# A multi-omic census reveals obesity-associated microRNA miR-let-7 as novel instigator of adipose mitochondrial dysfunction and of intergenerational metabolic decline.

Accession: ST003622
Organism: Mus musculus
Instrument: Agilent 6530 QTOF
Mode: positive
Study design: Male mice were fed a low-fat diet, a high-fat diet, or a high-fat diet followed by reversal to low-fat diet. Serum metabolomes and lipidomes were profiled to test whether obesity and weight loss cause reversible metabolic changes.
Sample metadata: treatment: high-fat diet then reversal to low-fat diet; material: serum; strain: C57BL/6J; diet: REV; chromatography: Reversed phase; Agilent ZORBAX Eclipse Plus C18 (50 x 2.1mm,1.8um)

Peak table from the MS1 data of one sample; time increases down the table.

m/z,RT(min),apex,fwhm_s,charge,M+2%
110.011,2.76,1.6e3,11,-,-
418.118,2.76,1.1e3,6,-,-
351.183,2.76,8.9e2,9,-,-
159.967,2.76,8.5e2,7,-,-
198.000,2.76,8.0e2,6,-,-
361.135,2.76,7.1e2,10,-,-
101.078,2.78,1.3e3,12,-,-
139.964,2.78,1.3e3,38,-,-
194.115,2.78,1.0e3,5,-,-
102.126,2.80,9.1e2,12,-,-
230.099,2.80,7.7e2,5,-,-
128.069,2.80,1.0e3,6,-,-
181.991,2.81,8.6e2,4,-,-
116.071,2.81,7.2e2,10,-,-
293.712,2.81,9.1e2,4,-,-
123.059,2.81,7.0e2,6,-,-
84.960,2.82,1.2e3,76,-,-
159.965,2.82,8.4e2,6,-,-
203.054,2.82,1.1e3,8,-,-
108.961,2.82,6.9e2,25,-,-
179.990,2.83,3.7e3,65,-,-
148.096,2.83,1.2e3,4,-,-
226.108,2.83,7.5e2,3,-,-
290.158,2.84,8.9e2,3,-,-
257.967,2.84,8.2e2,6,-,-
159.970,2.84,8.3e2,3,-,-
130.008,2.85,3.5e3,83,-,-
130.043,2.85,1.1e3,6,-,-
194.118,2.85,8.4e2,6,-,-
146.074,2.86,1.0e3,7,-,-
130.966,2.86,8.8e2,9,-,-
196.142,2.86,8.4e2,2,-,-
89.008,2.86,8.4e2,6,-,-
85.029,2.86,7.1e2,3,-,-
223.993,2.87,1.2e3,2,-,-
174.955,2.87,7.5e2,11,-,-
142.055,2.87,7.5e2,3,-,-
140.960,2.88,7.2e2,2,-,-
142.961,2.88,1.1e3,27,-,-
194.118,2.88,8.7e2,6,-,-
